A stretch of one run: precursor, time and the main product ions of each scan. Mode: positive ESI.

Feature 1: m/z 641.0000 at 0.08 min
mass/charge	582.0273	602.0209	603.0217
INTENSITY	48	100	74

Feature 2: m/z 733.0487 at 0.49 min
mass/charge	100.9922	115.0330	131.0027	377.0201	602.0114	622.0310	644.0110
INTENSITY	5	11	28	29	8	59	100

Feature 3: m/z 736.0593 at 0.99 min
mass/charge	131.0014	377.0202	602.0245	622.0267	623.0279	644.0112	645.0093
INTENSITY	18	17	5	52	9	100	15

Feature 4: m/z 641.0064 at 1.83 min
mass/charge	602.0146	622.0214
INTENSITY	100	73

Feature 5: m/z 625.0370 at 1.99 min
mass/charge	393.9715	455.9896	475.9934	477.9893	540.0064	558.0164	622.0292	623.0323
INTENSITY	2	2	2	4	11	4	100	17

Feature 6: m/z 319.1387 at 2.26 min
mass/charge	112.0832	116.0677	119.0481	150.0600	150.0978	159.1152	161.0716	171.1005	225.1008	231.0836	239.1521	242.0956	259.1200	261.1328	262.1312	277.1317	284.1187	302.1224	303.1466	319.1362
INTENSITY	4	5	4	4	5	7	4	5	4	7	10	4	8	29	7	22	5	9	4	100

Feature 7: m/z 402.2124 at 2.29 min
mass/charge	99.0404	102.0929	115.9590	123.1173	128.1069	133.9687	140.0681	145.0496	154.0853	162.0746	202.1075	203.1130	227.1322	228.1215	337.1982	395.9671	402.2111
INTENSITY	4	3	15	21	4	4	10	24	4	4	100	8	4	9	4	4	13

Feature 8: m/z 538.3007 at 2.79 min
mass/charge	80.0554	89.0609	102.0682	124.0810	133.0869	134.0893	144.0782	177.1128	233.0726	341.1476	535.2915	535.7919	536.2894	536.7863	538.2995
INTENSITY	1	5	1	1	7	1	1	2	1	1	2	2	1	1	100

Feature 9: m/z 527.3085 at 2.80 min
mass/charge	87.0453	89.0606	133.0872	134.0898	144.0784	166.0909	177.1144	178.1164	221.1409	305.1609	375.2032	393.2126	412.3264	435.2284	437.2397	481.2651	494.2770	503.2710	503.6019	510.2883	524.2813	525.2948
INTENSITY	6	79	100	6	28	13	44	8	9	7	6	7	7	7	12	9	6	6	11	7	6	16

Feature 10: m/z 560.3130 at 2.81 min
mass/charge	87.0458	89.0609	102.0684	124.0816	133.0868	144.0779	166.0905	177.1136	557.3037	557.8060	558.3021	560.3127
INTENSITY	1	4	1	1	6	1	1	2	2	1	1	100

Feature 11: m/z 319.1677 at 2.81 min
mass/charge	106.0666	124.0767	134.0614	135.0695	136.0770	138.0927	148.0766	149.0815	164.0719	166.0873	167.0920	176.0713	190.0865	194.0822	195.0857	216.1037	229.1323	230.1204	257.1305	258.1160	259.1464	301.1569
INTENSITY	6	7	24	8	6	5	100	13	6	71	5	17	8	56	5	11	5	10	6	24	6	5

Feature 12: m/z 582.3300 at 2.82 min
mass/charge	73.0297	80.0551	87.0451	89.0609	102.0692	124.0819	133.0873	134.0904	144.0791	146.0950	155.1006	177.1139	579.3198	579.8198	580.3194	582.3282
INTENSITY	1	1	1	6	2	2	8	1	1	1	1	3	2	1	1	100

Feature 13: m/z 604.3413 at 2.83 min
mass/charge	89.0613	133.0872	144.0785	166.0915	177.1140	359.1639	601.3324	601.8334	602.3340	604.3412
INTENSITY	2	3	1	1	1	1	2	1	1	100

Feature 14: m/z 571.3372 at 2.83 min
mass/charge	87.0458	89.0611	131.0715	133.0873	144.0789	166.0915	177.1142	188.1048	221.1411	265.1686	305.1602	349.1856	391.1964	393.2137	419.2263	437.2401	481.2672	525.2950	547.2995	547.6306	568.3106	569.3232
INTENSITY	7	57	6	100	31	23	50	6	21	7	8	6	6	6	5	6	12	7	10	7	11	18

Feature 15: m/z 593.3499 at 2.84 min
mass/charge	87.0449	89.0610	90.0658	131.0716	133.0873	134.0911	144.0781	166.0918	177.1137	178.1172	188.1049	221.1418	343.1678	344.1772	345.1783	393.2136	560.3134	569.3228	589.8182	590.3190	591.3234	591.6575
INTENSITY	6	62	7	9	100	6	51	25	50	9	11	16	18	13	6	6	12	8	9	17	76	53

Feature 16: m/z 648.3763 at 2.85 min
mass/charge	89.0618	124.0837	133.0892	144.0807	166.0941	177.1164	645.3673	645.8688	646.3733	648.3759
INTENSITY	2	1	3	1	1	2	2	1	1	100

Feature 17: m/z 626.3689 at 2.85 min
mass/charge	80.0565	87.0462	89.0620	102.0702	124.0836	133.0887	144.0817	155.1037	166.0934	177.1162	430.3429	466.2426	479.0015	540.0201	541.0224	559.0321	622.0398	623.0452	623.3497	623.8538	624.0482	626.3629
INTENSITY	1	1	6	2	2	10	1	1	1	4	4	1	1	1	3	1	1	30	1	1	7	100

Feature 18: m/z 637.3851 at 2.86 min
mass/charge	89.0619	122.0677	124.0841	131.0729	133.0890	134.0922	144.0799	166.0934	177.1162	178.1202	188.1072	221.1430	265.1694	345.1534	346.1587	510.2333	604.3494	633.8532	634.3561	634.8576	635.3564	635.6920
INTENSITY	48	7	9	7	100	7	52	30	54	7	13	20	7	34	8	9	14	20	22	10	22	13

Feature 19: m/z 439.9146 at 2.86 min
mass/charge	73.0295	89.0623	90.0653	102.0697	124.0814	133.0888	146.0975	151.0432	152.0719	166.0896	177.1160	221.1441	233.0765	277.1007	289.1602	301.1629	349.1885	393.2173	437.2461	437.9081	438.2430	439.9131
INTENSITY	22	86	15	27	21	100	20	37	14	14	44	19	24	16	26	18	25	23	31	74	38	100

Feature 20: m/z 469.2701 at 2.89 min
mass/charge	73.0311	80.0569	89.0627	102.0705	124.0826	133.0888	144.0799	146.0993	156.0807	177.1167	180.1060	221.1430	233.0741	303.1752	311.0888	345.1519	347.1681	393.2191	399.1345	437.2483	467.2598	469.2649
INTENSITY	16	8	54	16	23	59	12	9	12	33	100	8	9	8	16	8	20	12	8	11	26	92

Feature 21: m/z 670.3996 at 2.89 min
mass/charge	87.0470	89.0615	102.0700	124.0829	133.0890	134.0929	144.0812	146.0990	155.1031	177.1165	311.0880	333.0710	334.0744	387.1405	512.2243	513.2316	550.2722	635.3000	636.3018	667.3872	667.8879	670.3906
INTENSITY	1	7	3	5	15	2	1	2	2	4	4	16	4	2	1	1	1	3	1	2	1	100

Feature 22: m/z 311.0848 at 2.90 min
mass/charge	92.0510	108.0458	109.0490	127.0517	141.0544	154.0635	155.0712	156.0134	156.0786	157.0162	157.0815	173.0605	218.0256	230.0821	245.1064	311.0849
INTENSITY	18	42	3	4	5	12	7	39	100	2	5	9	10	5	13	15

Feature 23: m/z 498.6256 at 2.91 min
mass/charge	73.0294	80.0566	87.0464	89.0611	102.0689	124.0820	131.0720	133.0876	144.0800	146.0963	166.0900	177.1147	221.1410	233.0718	349.1839	393.2112	398.3491	416.3555	437.2419	481.2686	496.6057	496.9423
INTENSITY	16	16	10	100	29	25	9	92	30	9	16	41	12	11	11	18	16	9	15	16	51	39

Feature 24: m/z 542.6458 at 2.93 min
mass/charge	73.0292	80.0553	87.0456	89.0606	102.0680	124.0813	131.0720	133.0868	144.0777	146.0945	166.0909	177.1132	188.1049	221.1398	349.1837	393.2124	437.2354	481.2625	525.2914	540.6306	540.9648
INTENSITY	8	9	11	76	18	18	7	100	31	12	16	57	6	13	9	11	10	10	9	51	38

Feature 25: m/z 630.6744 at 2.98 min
mass/charge	73.0270	80.0531	87.0420	89.0573	102.0643	124.0766	131.0659	133.0819	144.0726	146.0893	166.0844	177.1067	188.0963	221.1307	349.1726	393.1951	437.2229	481.2451	569.3001	613.3192	628.6591	628.9950
INTENSITY	9	7	12	73	21	22	7	100	43	13	30	59	13	17	6	9	8	6	6	6	39	33

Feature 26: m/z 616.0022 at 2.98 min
mass/charge	73.0265	87.0409	89.0576	102.0648	124.0769	133.0817	144.0723	146.0888	155.0944	166.0847	177.1064	178.1095	188.0971	221.1312	369.1694	370.1748	437.2217	481.2457	539.9876	613.3067	613.9825	614.3195
INTENSITY	10	7	69	20	26	100	31	13	8	23	53	9	12	15	27	8	7	9	9	12	30	35

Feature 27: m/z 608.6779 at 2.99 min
mass/charge	80.0531	87.0428	89.0575	102.0642	124.0759	133.0815	134.0846	144.0723	146.0898	166.0843	177.1070	180.0966	181.1006	188.0977	221.1312	301.1452	303.1616	304.1641	315.1243	317.1399	318.1436	482.2144
INTENSITY	15	16	83	26	36	100	9	25	10	19	43	96	11	9	12	41	51	11	13	72	11	12

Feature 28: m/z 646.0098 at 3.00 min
mass/charge	87.0419	89.0574	102.0647	124.0769	131.0659	133.0818	144.0719	146.0895	166.0850	177.1068	178.1101	188.0981	221.1312	232.1236	349.1726	379.1018	437.2245	643.3329	643.6658	644.0012	644.3317	646.0085
INTENSITY	3	26	7	10	3	39	14	5	11	22	3	5	7	3	3	5	3	12	13	9	4	100

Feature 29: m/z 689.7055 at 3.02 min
mass/charge	87.0415	89.0578	102.0644	124.0773	133.0821	134.0862	144.0731	146.0898	151.0347	166.0853	175.0910	177.1075	188.0980	210.1116	221.1329	379.1062	525.2753	657.3437	687.3589	687.6951	688.0317	689.7028
INTENSITY	2	13	3	4	23	2	7	3	1	6	1	12	4	2	5	2	1	1	6	7	3	100

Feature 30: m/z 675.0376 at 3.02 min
mass/charge	73.0265	80.0521	87.0426	89.0576	102.0649	117.0888	124.0768	133.0825	134.0878	144.0733	151.0365	155.0949	166.0853	177.1079	188.0975	221.1335	349.1747	481.2445	657.3470	672.6862	673.0203	673.3533
INTENSITY	7	12	16	77	21	10	13	100	8	53	10	8	30	53	16	14	9	9	8	34	28	16

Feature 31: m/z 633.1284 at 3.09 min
mass/charge	73.0301	80.0560	87.0457	89.0613	102.0693	117.0927	124.0825	131.0718	133.0880	134.0913	144.0791	146.0961	155.1013	166.0922	168.1096	177.1145	188.1061	210.1196	221.1412	613.3479	631.3578	631.6075
INTENSITY	13	12	13	68	30	5	32	6	100	6	20	18	9	17	6	50	11	6	11	5	9	9

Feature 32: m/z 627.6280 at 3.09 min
mass/charge	73.0303	80.0561	87.0461	89.0614	102.0692	124.0825	133.0879	134.0914	144.0793	146.0961	166.0925	177.1151	180.1041	188.1064	210.1192	221.1423	232.1333	393.2148	437.2408	481.2688	525.2951	613.3514
INTENSITY	13	13	12	71	26	36	100	7	35	16	25	56	8	14	9	13	7	7	7	8	7	7

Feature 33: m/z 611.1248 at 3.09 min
mass/charge	73.0299	80.0556	87.0459	89.0617	102.0692	124.0823	131.0713	133.0881	134.0903	144.0789	146.0960	155.1024	166.0920	177.1145	178.1173	180.1047	188.1055	221.1417	303.1740	481.2701	609.3453	609.5951
INTENSITY	17	19	15	65	35	30	6	100	5	22	20	6	16	44	5	34	6	10	9	5	5	5

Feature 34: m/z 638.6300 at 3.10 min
mass/charge	73.0297	80.0561	87.0457	89.0614	102.0690	117.0933	124.0827	133.0880	134.0924	144.0789	146.0958	155.1011	166.0927	168.1099	177.1149	188.1057	210.1198	221.1422	393.2140	525.2952	569.3224	613.3498
INTENSITY	13	10	13	71	26	7	29	100	7	34	18	7	28	7	51	14	7	13	9	7	7	7

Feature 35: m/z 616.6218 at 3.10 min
mass/charge	73.0302	80.0561	87.0460	89.0612	102.0695	124.0823	133.0878	144.0791	146.0953	166.0919	177.1143	188.1065	221.1406	393.9740	415.9780	455.9945	476.0047	477.9948	525.2969	540.0132	558.0269	613.3527
INTENSITY	15	9	15	53	26	34	100	21	14	17	42	16	12	10	9	12	11	22	9	57	16	8

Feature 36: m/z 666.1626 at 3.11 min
mass/charge	73.0307	80.0566	87.0462	89.0620	102.0699	117.0937	124.0835	131.0731	133.0890	134.0927	144.0801	146.0967	155.1028	166.0937	168.1106	175.0991	177.1160	178.1195	188.1072	221.1433	664.3801	664.6333
INTENSITY	16	14	15	71	30	6	32	5	100	6	16	16	11	13	6	5	44	4	8	11	5	6

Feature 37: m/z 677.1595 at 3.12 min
mass/charge	73.0305	80.0565	87.0464	89.0620	102.0700	117.0938	124.0834	131.0728	133.0889	134.0922	144.0800	146.0972	155.1023	166.0936	168.1103	175.0991	177.1160	188.1077	210.1208	221.1432	675.3889	675.6400
INTENSITY	12	11	13	60	29	5	32	7	100	6	19	17	11	14	6	5	48	9	6	10	6	7

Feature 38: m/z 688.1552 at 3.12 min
mass/charge	73.0304	80.0564	87.0463	89.0621	102.0699	124.0834	131.0735	133.0889	134.0925	144.0801	146.0971	155.1025	166.0937	168.1107	175.0995	177.1163	188.1080	210.1209	221.1431	686.3945	686.6456	688.1511
INTENSITY	11	12	12	61	30	34	8	100	7	20	18	11	15	7	6	50	11	6	12	5	9	92

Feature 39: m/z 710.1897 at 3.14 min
mass/charge	73.0306	80.0567	87.0463	89.0620	102.0700	117.0937	124.0834	131.0730	133.0890	134.0925	144.0799	146.0970	155.1024	166.0937	168.1103	175.0986	177.1162	188.1073	210.1216	221.1431	708.4095	708.6606
INTENSITY	13	13	15	67	29	6	32	7	100	6	15	17	11	13	7	5	46	7	5	12	5	6

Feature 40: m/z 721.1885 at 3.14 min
mass/charge	73.0304	80.0567	87.0464	89.0621	102.0701	117.0935	124.0834	131.0724	133.0888	134.0921	144.0800	146.0972	155.1023	166.0936	168.1109	175.0996	177.1160	178.1192	188.1074	210.1209	221.1434	719.6670
INTENSITY	10	9	13	62	29	6	33	6	100	6	17	19	11	13	7	5	50	4	8	5	11	6

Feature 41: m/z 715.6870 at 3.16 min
mass/charge	73.0305	80.0568	87.0467	89.0620	102.0703	117.0930	124.0834	131.0731	133.0889	134.0923	144.0800	146.0970	151.0422	155.1024	166.0935	168.1113	175.0977	177.1161	188.1071	210.1208	221.1431	254.1473
INTENSITY	13	11	15	66	35	7	34	7	100	6	25	19	7	11	18	8	5	53	14	6	12	5

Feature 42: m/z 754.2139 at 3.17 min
mass/charge	73.0298	80.0560	87.0458	89.0614	102.0693	113.0612	117.0931	124.0826	131.0718	133.0880	134.0917	144.0791	146.0960	155.1013	166.0928	168.1093	175.0987	177.1149	178.1180	188.1064	221.1420	752.6819
INTENSITY	12	11	15	62	28	5	6	31	7	100	7	14	18	10	11	7	6	46	4	8	11	4

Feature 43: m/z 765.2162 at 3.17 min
mass/charge	73.0299	80.0560	87.0457	89.0615	102.0693	113.0616	117.0927	124.0827	131.0719	133.0880	134.0914	144.0792	146.0962	155.1015	166.0924	168.1092	175.0985	177.1151	188.1060	210.1194	221.1420	763.6896
INTENSITY	8	9	13	58	26	4	6	32	8	100	6	13	18	11	11	8	7	47	7	4	11	4

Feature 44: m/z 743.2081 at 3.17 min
mass/charge	73.0301	80.0561	87.0457	89.0613	90.0649	102.0694	117.0926	124.0828	131.0719	133.0880	134.0910	144.0792	146.0960	151.0408	155.1016	166.0925	168.1098	175.0983	177.1149	188.1061	221.1411	741.6757
INTENSITY	11	13	13	65	4	33	8	36	9	100	7	13	19	5	16	10	8	5	48	6	11	4

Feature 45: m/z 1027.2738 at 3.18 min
mass/charge	87.0459	89.0615	102.0692	117.0930	124.0833	131.0720	133.0879	134.0916	144.0793	146.0961	157.0874	166.0919	175.0987	177.1149	188.1058	210.1194	221.1424	254.1469	1024.9315	1025.2629	1025.6013	1027.2701
INTENSITY	4	13	2	2	3	2	24	2	9	2	2	7	2	15	5	3	4	2	4	8	6	100

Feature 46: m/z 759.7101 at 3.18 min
mass/charge	73.0301	80.0556	87.0457	89.0615	102.0692	113.0616	117.0933	124.0827	131.0715	133.0881	144.0792	146.0956	155.1004	166.0924	168.1090	175.0967	177.1143	188.1061	190.1232	210.1190	221.1417	232.1324
INTENSITY	8	11	12	62	33	4	6	35	5	100	22	18	10	17	10	6	41	10	5	8	15	6

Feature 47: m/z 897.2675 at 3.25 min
mass/charge	80.0535	87.0426	89.0582	102.0659	113.0575	117.0888	124.0783	131.0679	133.0835	134.0868	144.0739	146.0911	155.0959	166.0865	168.1039	175.0924	177.1084	188.0992	210.1118	221.1337	232.1247	895.7375
INTENSITY	6	13	60	22	5	10	27	9	100	7	17	21	12	16	10	9	56	10	8	13	5	8

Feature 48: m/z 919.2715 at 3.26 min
mass/charge	87.0430	89.0583	102.0659	117.0886	124.0780	131.0678	133.0834	134.0872	144.0738	146.0911	155.0963	159.0983	166.0866	168.1031	175.0922	177.1088	178.1120	188.0994	199.1216	210.1125	221.1341	917.7511
INTENSITY	14	52	20	9	24	9	100	5	15	20	12	5	15	8	6	54	5	9	5	6	14	6

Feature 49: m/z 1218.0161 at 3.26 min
mass/charge	87.0425	89.0584	102.0657	117.0884	124.0782	131.0679	133.0832	144.0743	146.0915	155.0961	159.0988	166.0879	175.0924	177.1095	188.0998	210.1128	221.1347	232.1286	1215.6779	1216.0062	1216.3411	1218.0093
INTENSITY	3	15	3	3	3	5	34	6	3	2	3	4	3	18	4	4	5	3	4	5	8	100

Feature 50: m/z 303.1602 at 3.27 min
mass/charge	120.0770	124.0717	148.0711	166.0808	180.0958	198.1226	202.1169	213.0961	214.1038	215.1113	215.1477	226.1154	227.1123	228.1182	229.1249	230.1335	231.1406	243.1413	244.1446	274.1235	288.1381	303.1609
INTENSITY	3	9	9	12	5	3	3	4	6	20	6	6	5	10	8	14	4	100	15	4	3	23

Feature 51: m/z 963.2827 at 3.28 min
mass/charge	87.0421	89.0571	102.0640	113.0558	117.0871	124.0764	131.0658	133.0816	144.0727	146.0894	155.0939	166.0844	168.1017	175.0901	177.1064	188.0976	210.1096	221.1320	232.1215	254.1344	961.5119	961.7635
INTENSITY	10	52	17	7	9	22	8	100	19	15	12	22	8	8	52	14	8	15	6	6	6	12

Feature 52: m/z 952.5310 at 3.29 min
mass/charge	87.0416	89.0571	102.0642	113.0557	115.0708	117.0872	124.0766	131.0654	133.0818	144.0726	146.0888	155.0939	166.0847	168.1015	177.1064	188.0975	210.1095	221.1306	232.1228	265.1555	950.7602	951.0067
INTENSITY	11	52	16	6	6	11	29	7	100	12	18	14	17	7	56	11	7	16	11	6	11	10

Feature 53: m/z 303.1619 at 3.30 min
mass/charge	86.0946	112.0725	123.0407	124.0724	138.0876	148.0711	164.1023	166.0814	179.1257	180.0973	180.1312	202.1172	214.1070	215.1123	226.1167	228.1186	229.1270	230.1355	243.1424	244.1443	274.1221	303.1642
INTENSITY	5	33	61	10	16	9	17	14	18	6	8	5	7	25	8	8	8	13	100	15	5	27

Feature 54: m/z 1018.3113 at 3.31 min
mass/charge	87.0415	89.0576	102.0647	117.0869	124.0778	131.0667	133.0822	134.0865	144.0721	146.0904	155.0948	157.0784	166.0852	168.1035	175.0907	177.1076	188.0969	210.1085	221.1306	265.1606	1016.7911	1018.3007
INTENSITY	9	36	13	9	11	5	64	6	13	15	6	5	13	8	5	41	9	8	12	5	6	100

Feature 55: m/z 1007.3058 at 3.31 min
mass/charge	87.0422	89.0575	102.0648	113.0568	117.0877	124.0770	131.0653	133.0821	144.0727	146.0900	151.0348	155.0946	159.0957	166.0862	175.0889	177.1064	188.0970	221.1321	232.1223	254.1346	1005.7853	1007.2956
INTENSITY	10	37	12	8	10	27	11	78	22	11	12	12	9	19	8	46	16	12	11	8	10	100

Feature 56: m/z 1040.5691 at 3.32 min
mass/charge	87.0409	89.0575	102.0648	117.0882	124.0770	131.0668	133.0823	134.0848	144.0714	146.0916	151.0353	155.0944	166.0847	168.1010	175.0898	177.1072	188.0987	199.1205	210.1105	221.1316	1029.0586	1040.5663
INTENSITY	9	34	13	6	11	8	64	8	9	9	6	5	10	5	10	38	10	6	8	11	6	100

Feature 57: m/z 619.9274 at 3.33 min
mass/charge	73.0273	80.0532	87.0428	89.0584	102.0657	124.0782	133.0832	144.0738	146.0911	155.0957	166.0865	168.1035	177.1087	188.0987	221.1338	393.9629	413.9684	455.9785	475.9839	477.9800	539.9952	558.0056
INTENSITY	21	14	15	73	38	39	100	21	19	7	18	8	50	12	13	10	7	9	10	19	51	16

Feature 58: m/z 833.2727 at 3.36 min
mass/charge	89.0584	102.0666	124.0785	133.0850	144.0755	146.0919	151.0371	152.0401	153.0529	166.0905	177.1094	210.1141	221.1336	232.1270	259.0921	325.1063	679.2096	681.2214	682.2249	831.2181	831.4589	831.7112
INTENSITY	20	6	10	24	5	6	100	8	15	4	11	4	5	3	5	4	4	20	10	8	7	5

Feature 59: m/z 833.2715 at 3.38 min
mass/charge	89.0598	102.0665	124.0793	133.0842	137.0615	144.0757	146.0934	151.0380	152.0416	153.0527	166.0875	177.1097	188.0998	259.0939	325.1031	513.1841	681.2253	682.2324	830.9545	831.2150	831.4688	831.7108
INTENSITY	11	5	5	12	4	6	4	100	10	11	4	8	3	3	9	3	18	10	4	8	7	5

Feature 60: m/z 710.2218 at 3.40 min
mass/charge	73.0274	87.0443	89.0589	102.0668	124.0796	131.0686	133.0854	137.0589	144.0747	146.0916	151.0375	152.0411	166.0876	177.1096	188.1003	210.1133	362.1082	467.1445	499.1696	500.1716	708.5548	708.7179
INTENSITY	8	13	37	16	26	7	53	11	15	8	100	10	17	32	10	6	7	7	20	8	7	9
